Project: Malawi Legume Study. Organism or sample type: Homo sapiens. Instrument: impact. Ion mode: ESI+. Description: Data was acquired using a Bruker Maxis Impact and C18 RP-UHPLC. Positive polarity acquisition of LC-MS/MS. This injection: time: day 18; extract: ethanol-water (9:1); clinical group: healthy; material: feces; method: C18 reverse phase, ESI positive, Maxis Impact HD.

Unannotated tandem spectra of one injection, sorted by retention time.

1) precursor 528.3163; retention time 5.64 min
88.047; 19 | 142.940; 16 | 341.305; 100 | 342.308; 36 | 343.318; 13
354.305; 21 | 421.264; 25 | 436.752; 14 | 508.299; 12 | 526.313; 19

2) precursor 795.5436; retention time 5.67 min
161.109; 4 | 184.075; 5 | 213.997; 4 | 246.973; 4 | 335.144; 5
338.056; 4 | 405.042; 5 | 526.268; 4 | 538.524; 8 | 795.540; 100

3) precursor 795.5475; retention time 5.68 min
145.061; 3 | 184.071; 3 | 590.365; 3 | 639.278; 3 | 644.996; 3
677.373; 3 | 705.660; 3 | 726.464; 3 | 776.463; 3 | 795.543; 100

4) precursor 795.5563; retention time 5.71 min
119.092; 9 | 184.076; 9 | 303.925; 7 | 454.106; 8 | 528.955; 7
540.531; 7 | 591.103; 7 | 644.885; 7 | 751.033; 8 | 795.547; 100

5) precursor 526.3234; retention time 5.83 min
88.044; 15 | 106.054; 39 | 142.940; 13 | 173.026; 21 | 341.306; 100
342.287; 10 | 342.316; 23 | 354.295; 12 | 421.276; 27 | 508.304; 26

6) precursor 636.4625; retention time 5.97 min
243.090; 14 | 261.100; 11 | 319.190; 26 | 337.208; 62 | 338.210; 30
343.228; 12 | 355.215; 100 | 356.221; 20 | 401.677; 11 | 636.457; 50

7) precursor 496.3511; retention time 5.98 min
118.004; 6 | 184.076; 100 | 276.132; 5 | 282.843; 5 | 313.273; 19
354.306; 6 | 453.830; 6 | 457.174; 6 | 468.415; 6 | 493.333; 5

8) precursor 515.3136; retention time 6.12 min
86.102; 7 | 104.111; 58 | 198.972; 7 | 228.987; 6 | 313.270; 19
360.037; 7 | 375.865; 7 | 459.247; 100 | 460.255; 16 | 515.318; 61

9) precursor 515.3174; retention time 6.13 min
86.102; 13 | 104.111; 38 | 146.986; 16 | 313.274; 25 | 459.250; 53
460.255; 15 | 485.785; 8 | 512.309; 7 | 513.816; 12 | 515.318; 100

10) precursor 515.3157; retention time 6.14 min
104.110; 73 | 146.985; 13 | 313.272; 29 | 314.280; 17 | 449.197; 8
459.247; 89 | 460.259; 16 | 485.772; 10 | 513.810; 12 | 515.317; 100

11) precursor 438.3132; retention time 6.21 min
75.051; 12 | 80.954; 12 | 111.121; 14 | 155.012; 20 | 266.285; 100
267.286; 27 | 284.298; 37 | 339.307; 12 | 364.260; 21 | 420.294; 19

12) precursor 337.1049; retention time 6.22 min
165.006; 6 | 215.984; 8 | 228.142; 9 | 231.157; 8 | 257.160; 10
275.149; 7 | 291.258; 8 | 308.160; 9 | 325.683; 11 | 337.104; 100

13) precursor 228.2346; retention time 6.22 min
97.100; 6 | 102.076; 5 | 130.966; 5 | 158.082; 11 | 163.003; 7
165.092; 5 | 165.193; 7 | 181.967; 6 | 186.009; 6 | 228.234; 100

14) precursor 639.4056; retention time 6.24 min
102.078; 8 | 176.966; 6 | 363.060; 7 | 400.817; 6 | 468.091; 5
553.286; 15 | 576.525; 6 | 592.179; 5 | 637.486; 6 | 639.415; 100

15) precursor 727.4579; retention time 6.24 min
243.121; 9 | 262.027; 8 | 369.184; 8 | 435.179; 8 | 437.211; 8
440.228; 7 | 479.254; 9 | 523.526; 8 | 643.005; 9 | 727.462; 100

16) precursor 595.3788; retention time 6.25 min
104.116; 4 | 201.061; 4 | 399.331; 4 | 488.247; 4 | 546.532; 4
550.843; 4 | 551.045; 4 | 558.187; 4 | 590.979; 4 | 595.382; 100

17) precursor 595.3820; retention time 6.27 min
91.916; 3 | 229.111; 2 | 259.158; 2 | 328.933; 2 | 492.727; 4
500.732; 3 | 511.562; 3 | 520.538; 3 | 544.105; 2 | 595.380; 100

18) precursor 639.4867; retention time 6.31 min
321.212; 22 | 322.212; 7 | 339.221; 79 | 340.224; 13 | 341.227; 6
357.231; 94 | 358.239; 16 | 375.244; 45 | 376.248; 10 | 639.486; 100

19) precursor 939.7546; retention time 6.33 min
321.214; 8 | 339.222; 47 | 340.225; 7 | 345.237; 6 | 357.233; 43
358.236; 9 | 375.244; 18 | 639.487; 100 | 640.490; 31 | 641.492; 9

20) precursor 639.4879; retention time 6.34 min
321.210; 7 | 322.214; 13 | 339.220; 96 | 340.229; 21 | 357.234; 86
358.234; 12 | 361.228; 7 | 375.245; 15 | 376.249; 9 | 639.482; 100

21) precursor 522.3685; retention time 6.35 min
104.087; 4 | 104.112; 28 | 125.003; 16 | 166.068; 4 | 184.076; 100
185.074; 6 | 339.290; 10 | 341.309; 31 | 421.265; 3 | 520.346; 4

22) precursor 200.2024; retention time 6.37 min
82.953; 7 | 84.090; 19 | 85.069; 7 | 97.107; 6 | 135.116; 9
156.983; 7 | 163.077; 10 | 168.103; 9 | 175.976; 7 | 200.204; 100

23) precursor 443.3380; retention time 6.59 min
126.140; 3 | 149.064; 3 | 153.097; 3 | 184.072; 3 | 226.955; 3
278.217; 6 | 401.213; 4 | 421.305; 4 | 434.762; 4 | 443.337; 100

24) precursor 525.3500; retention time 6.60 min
88.044; 23 | 106.054; 32 | 155.012; 21 | 173.025; 21 | 184.076; 13
341.305; 100 | 342.307; 14 | 421.269; 27 | 522.365; 11 | 525.357; 37

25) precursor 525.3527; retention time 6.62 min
88.046; 15 | 106.054; 10 | 339.297; 9 | 341.308; 100 | 342.307; 20
354.310; 13 | 421.274; 16 | 509.293; 9 | 522.356; 11 | 525.356; 24

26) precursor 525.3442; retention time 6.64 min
88.046; 11 | 98.989; 8 | 184.076; 13 | 242.049; 8 | 340.286; 8
341.307; 100 | 342.309; 25 | 354.299; 11 | 421.273; 31 | 508.304; 11

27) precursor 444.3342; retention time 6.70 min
110.071; 40 | 121.105; 43 | 172.944; 36 | 240.891; 41 | 379.966; 34
391.912; 50 | 397.180; 40 | 406.957; 36 | 407.757; 44 | 444.335; 100

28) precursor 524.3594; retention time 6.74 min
88.043; 15 | 106.053; 16 | 125.003; 12 | 155.010; 11 | 184.040; 10
184.076; 70 | 341.308; 100 | 342.316; 17 | 421.272; 19 | 508.307; 13

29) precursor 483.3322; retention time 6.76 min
86.101; 12 | 104.113; 12 | 198.068; 10 | 310.315; 31 | 313.281; 14
341.217; 10 | 341.306; 100 | 342.304; 24 | 421.284; 14 | 464.312; 14

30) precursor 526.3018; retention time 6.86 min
88.044; 12 | 106.055; 27 | 155.012; 15 | 184.075; 20 | 339.286; 13
341.305; 100 | 342.313; 38 | 421.270; 15 | 508.295; 13 | 524.373; 37

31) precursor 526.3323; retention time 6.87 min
88.046; 25 | 104.111; 10 | 106.054; 12 | 155.012; 14 | 184.076; 53
341.307; 100 | 354.293; 13 | 421.272; 26 | 422.271; 10 | 524.372; 45

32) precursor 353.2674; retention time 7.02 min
113.081; 10 | 135.093; 13 | 184.074; 21 | 310.311; 10 | 313.292; 18
331.267; 10 | 331.303; 20 | 332.307; 17 | 351.255; 15 | 353.269; 100

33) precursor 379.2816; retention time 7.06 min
89.068; 8 | 132.074; 6 | 184.072; 6 | 195.100; 8 | 312.312; 7
339.133; 6 | 377.259; 7 | 377.280; 10 | 377.361; 6 | 379.286; 100

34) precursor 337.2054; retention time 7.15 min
157.112; 56 | 159.023; 56 | 174.992; 96 | 185.011; 70 | 189.009; 52
207.141; 80 | 243.054; 69 | 281.176; 57 | 335.137; 89 | 335.162; 100

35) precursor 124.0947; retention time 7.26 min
122.076; 5 | 124.091; 100

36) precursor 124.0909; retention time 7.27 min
84.045; 4 | 115.971; 7 | 124.091; 100

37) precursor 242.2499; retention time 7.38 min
83.085; 5 | 85.109; 5 | 127.115; 6 | 130.068; 5 | 137.022; 5
138.069; 8 | 177.929; 3 | 184.886; 4 | 225.254; 6 | 242.250; 100

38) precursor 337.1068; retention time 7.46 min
95.088; 4 | 135.013; 9 | 216.838; 5 | 220.947; 4 | 313.217; 12
331.185; 5 | 331.224; 12 | 335.123; 5 | 335.229; 8 | 337.105; 100

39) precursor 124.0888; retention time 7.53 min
83.066; 4 | 84.057; 4 | 112.960; 7 | 124.090; 100

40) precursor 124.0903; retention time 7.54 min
92.119; 5 | 115.959; 9 | 124.091; 100

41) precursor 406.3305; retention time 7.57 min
184.072; 27 | 206.969; 8 | 217.072; 10 | 264.266; 9 | 287.000; 8
360.314; 16 | 362.227; 10 | 365.762; 11 | 404.320; 13 | 406.333; 100

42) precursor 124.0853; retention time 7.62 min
97.068; 74 | 115.968; 100

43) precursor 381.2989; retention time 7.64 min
151.153; 6 | 184.076; 5 | 254.118; 5 | 337.117; 6 | 338.345; 8
339.179; 9 | 371.318; 8 | 373.284; 6 | 379.356; 7 | 381.298; 100

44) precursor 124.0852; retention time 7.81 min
79.061; 100 | 83.065; 74 | 84.050; 87 | 119.019; 87

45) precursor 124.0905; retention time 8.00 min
79.066; 2 | 116.971; 2 | 124.091; 100

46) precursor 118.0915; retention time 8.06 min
76.939; 2 | 93.068; 2 | 118.090; 100

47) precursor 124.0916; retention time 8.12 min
97.078; 3 | 107.066; 2 | 115.952; 2 | 124.091; 100

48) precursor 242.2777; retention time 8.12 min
80.952; 87 | 83.091; 100 | 140.121; 58 | 184.893; 77 | 192.874; 52

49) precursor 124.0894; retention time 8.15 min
83.065; 15 | 115.970; 3 | 124.090; 100

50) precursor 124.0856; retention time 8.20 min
116.974; 100

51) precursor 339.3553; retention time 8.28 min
83.093; 73 | 86.065; 24 | 95.090; 30 | 111.084; 39 | 111.122; 29
114.092; 26 | 170.158; 32 | 303.310; 29 | 321.319; 100 | 337.107; 43

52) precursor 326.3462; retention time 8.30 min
90.981; 14 | 126.974; 7 | 190.976; 10 | 201.238; 9 | 228.904; 14
235.897; 8 | 238.883; 7 | 261.892; 8 | 284.286; 11 | 326.344; 100

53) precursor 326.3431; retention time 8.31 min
84.084; 10 | 90.987; 10 | 119.963; 8 | 165.929; 14 | 223.163; 8
284.295; 55 | 285.296; 21 | 294.180; 9 | 314.833; 9 | 326.345; 100

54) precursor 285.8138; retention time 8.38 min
109.105; 5 | 177.164; 7 | 233.901; 5 | 234.903; 5 | 240.877; 5
243.923; 5 | 244.015; 5 | 263.892; 7 | 279.906; 9 | 284.293; 100

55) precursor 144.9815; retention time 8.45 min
87.022; 8 | 103.054; 8 | 104.050; 16 | 121.969; 100 | 123.959; 8
127.040; 7 | 130.035; 6

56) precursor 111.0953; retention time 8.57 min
83.066; 5 | 88.008; 23 | 89.006; 5 | 97.015; 100 | 97.096; 5
98.011; 27 | 106.018; 75 | 107.020; 10 | 109.024; 6 | 111.097; 20

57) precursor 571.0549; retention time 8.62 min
82.953; 22 | 184.061; 20 | 204.992; 19 | 246.904; 20 | 336.938; 36
458.439; 22 | 482.753; 20 | 516.273; 23 | 568.575; 54 | 571.052; 100

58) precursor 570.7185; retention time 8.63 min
184.894; 12 | 186.129; 9 | 247.034; 7 | 262.302; 7 | 284.821; 12
300.289; 10 | 385.731; 7 | 398.882; 8 | 568.557; 23 | 570.723; 100

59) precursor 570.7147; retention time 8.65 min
133.104; 6 | 265.966; 7 | 268.945; 8 | 269.946; 8 | 282.284; 6
284.807; 7 | 300.296; 8 | 429.007; 7 | 568.565; 13 | 570.718; 100

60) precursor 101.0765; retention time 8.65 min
80.055; 7 | 83.089; 9 | 98.012; 10 | 101.075; 100

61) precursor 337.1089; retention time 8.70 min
152.008; 6 | 252.868; 5 | 294.936; 6 | 335.258; 4 | 337.106; 100

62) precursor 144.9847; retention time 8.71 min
102.959; 3 | 103.958; 4 | 117.964; 3 | 121.943; 8 | 121.969; 100
122.974; 12 | 123.969; 10 | 131.965; 13 | 144.985; 30

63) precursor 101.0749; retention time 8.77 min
89.008; 14 | 98.014; 13 | 101.075; 100

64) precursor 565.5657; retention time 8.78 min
158.966; 21 | 184.891; 15 | 226.952; 32 | 282.278; 100 | 283.287; 30
299.303; 17 | 310.311; 95 | 311.317; 26 | 327.333; 34 | 565.561; 77

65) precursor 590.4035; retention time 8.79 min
117.094; 6 | 184.890; 8 | 215.152; 6 | 284.817; 7 | 285.817; 7
388.867; 6 | 587.549; 100 | 588.390; 6 | 588.551; 42 | 590.400; 67

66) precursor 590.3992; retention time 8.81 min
81.036; 7 | 186.129; 5 | 264.274; 10 | 352.801; 6 | 576.512; 5
587.502; 9 | 587.551; 100 | 588.378; 5 | 588.552; 45 | 590.401; 56

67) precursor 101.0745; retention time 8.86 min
98.011; 6 | 101.075; 100

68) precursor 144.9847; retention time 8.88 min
121.970; 100 | 122.000; 3 | 123.967; 4 | 131.912; 2 | 131.965; 15
133.961; 4 | 144.985; 13

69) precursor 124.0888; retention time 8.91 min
84.046; 2 | 84.070; 1 | 107.065; 1 | 116.974; 2 | 124.090; 100

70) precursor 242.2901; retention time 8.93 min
85.108; 4 | 90.980; 4 | 148.090; 6 | 183.796; 6 | 184.894; 12
242.287; 100

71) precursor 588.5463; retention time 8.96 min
82.951; 7 | 147.006; 5 | 216.910; 7 | 226.950; 5 | 284.808; 7
296.909; 5 | 352.802; 6 | 388.843; 4 | 420.789; 7 | 588.555; 100

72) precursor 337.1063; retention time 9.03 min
81.075; 6 | 137.060; 8 | 141.098; 6 | 151.991; 5 | 172.093; 6
184.893; 7 | 276.878; 5 | 277.142; 5 | 319.079; 6 | 337.108; 100

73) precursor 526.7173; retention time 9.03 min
184.892; 16 | 190.904; 100 | 191.908; 9 | 208.914; 26 | 226.946; 17
264.972; 9 | 344.776; 11 | 388.854; 19 | 523.600; 13 | 524.394; 8

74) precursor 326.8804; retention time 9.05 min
90.981; 100 | 158.917; 7 | 158.964; 27 | 160.186; 6 | 186.232; 7
203.100; 6 | 216.990; 7 | 220.876; 12 | 271.911; 6 | 325.090; 7

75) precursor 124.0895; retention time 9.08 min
83.064; 2 | 107.067; 1 | 116.973; 1 | 124.091; 100

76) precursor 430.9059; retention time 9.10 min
165.091; 17 | 184.891; 13 | 218.961; 9 | 226.953; 100 | 264.994; 11
428.144; 10 | 428.293; 12 | 429.241; 10 | 429.284; 14 | 429.373; 21

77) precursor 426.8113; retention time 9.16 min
90.981; 100 | 184.892; 19 | 184.964; 11 | 190.903; 24 | 205.081; 9
208.911; 19 | 226.954; 21 | 258.899; 8 | 312.810; 10 | 328.851; 10

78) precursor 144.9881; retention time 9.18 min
116.975; 3 | 121.970; 100 | 123.966; 4 | 131.965; 17 | 132.964; 3
144.985; 23

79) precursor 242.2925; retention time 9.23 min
90.982; 22 | 107.972; 26 | 172.976; 23 | 174.910; 27 | 184.894; 100
196.994; 32

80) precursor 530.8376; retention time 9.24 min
90.982; 45 | 124.097; 7 | 158.967; 38 | 184.888; 6 | 190.905; 24
208.921; 6 | 226.925; 7 | 226.954; 100 | 362.925; 13 | 507.851; 6

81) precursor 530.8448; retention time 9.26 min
90.979; 11 | 107.972; 6 | 158.968; 54 | 190.906; 16 | 208.915; 12
226.954; 100 | 327.003; 6 | 346.788; 7 | 528.509; 7 | 529.233; 6

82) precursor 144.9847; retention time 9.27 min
121.970; 100 | 122.971; 4 | 123.965; 3 | 131.966; 12 | 144.985; 22

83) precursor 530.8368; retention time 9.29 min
90.981; 26 | 120.994; 6 | 158.967; 29 | 190.894; 9 | 226.952; 100
227.958; 10 | 263.957; 6 | 272.859; 6 | 362.930; 8 | 462.958; 9

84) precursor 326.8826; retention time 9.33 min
90.982; 100 | 108.993; 5 | 158.967; 47 | 159.968; 4 | 190.901; 13
204.173; 5 | 248.245; 5 | 262.911; 6 | 263.896; 5 | 284.909; 5

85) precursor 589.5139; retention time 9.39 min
184.888; 9 | 218.917; 9 | 226.951; 12 | 270.987; 8 | 284.818; 10
352.903; 10 | 420.890; 11 | 456.852; 10 | 587.499; 18 | 587.549; 100

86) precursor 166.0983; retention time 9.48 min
84.049; 9 | 121.077; 5 | 121.976; 5 | 124.069; 5 | 124.090; 100
125.076; 17 | 125.093; 8 | 140.070; 7 | 166.100; 71

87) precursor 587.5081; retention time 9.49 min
90.981; 7 | 216.923; 10 | 226.955; 7 | 262.237; 6 | 302.818; 6
536.691; 7 | 584.725; 14 | 584.875; 9 | 585.059; 6 | 587.505; 100

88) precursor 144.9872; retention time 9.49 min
121.970; 100 | 123.967; 4 | 131.967; 12 | 144.986; 24

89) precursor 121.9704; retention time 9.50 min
100.950; 6 | 121.969; 100

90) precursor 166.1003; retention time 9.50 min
79.059; 7 | 107.064; 6 | 109.080; 6 | 124.092; 88 | 125.077; 20
148.088; 9 | 166.099; 100

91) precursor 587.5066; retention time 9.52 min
80.958; 10 | 182.900; 13 | 184.893; 10 | 226.958; 26 | 287.001; 11
331.263; 12 | 584.403; 17 | 584.676; 12 | 585.089; 10 | 587.503; 100

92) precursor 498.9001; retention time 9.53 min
90.981; 42 | 147.006; 8 | 158.967; 28 | 184.889; 13 | 226.926; 8
226.954; 100 | 242.835; 8 | 294.946; 9 | 358.953; 7 | 362.928; 27

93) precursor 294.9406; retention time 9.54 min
90.982; 100 | 123.042; 4 | 151.152; 3 | 158.938; 3 | 158.966; 43
159.949; 2 | 184.894; 2 | 213.112; 3 | 226.894; 2 | 226.953; 47

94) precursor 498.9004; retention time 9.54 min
90.982; 24 | 135.052; 7 | 158.966; 22 | 184.895; 15 | 226.953; 100
284.817; 8 | 294.942; 12 | 362.924; 16 | 412.750; 7 | 461.068; 8

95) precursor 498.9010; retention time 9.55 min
90.949; 10 | 90.980; 36 | 158.971; 37 | 163.000; 14 | 226.955; 100
244.918; 8 | 284.822; 13 | 362.936; 14 | 495.787; 9 | 496.992; 8

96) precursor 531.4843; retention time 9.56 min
90.982; 26 | 158.964; 24 | 200.950; 5 | 226.953; 100 | 227.958; 8
294.942; 3 | 326.894; 4 | 362.929; 6 | 394.809; 5 | 531.490; 66

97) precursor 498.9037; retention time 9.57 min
90.982; 32 | 120.988; 7 | 158.967; 31 | 184.891; 7 | 226.952; 100
252.872; 8 | 294.945; 10 | 320.865; 8 | 362.860; 8 | 362.925; 7

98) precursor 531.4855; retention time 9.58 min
90.980; 7 | 158.967; 8 | 191.910; 3 | 226.953; 72 | 227.958; 7
268.877; 2 | 294.941; 2 | 362.920; 4 | 478.795; 2 | 531.487; 100

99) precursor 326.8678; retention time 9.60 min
90.961; 6 | 90.982; 100 | 115.970; 5 | 147.919; 5 | 158.967; 56
190.909; 14 | 210.887; 5 | 243.020; 5 | 260.991; 6 | 279.909; 4

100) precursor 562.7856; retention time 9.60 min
90.980; 35 | 158.967; 100 | 200.952; 12 | 226.950; 72 | 282.280; 18
362.922; 14 | 559.374; 12 | 559.515; 34 | 560.382; 16 | 560.510; 23
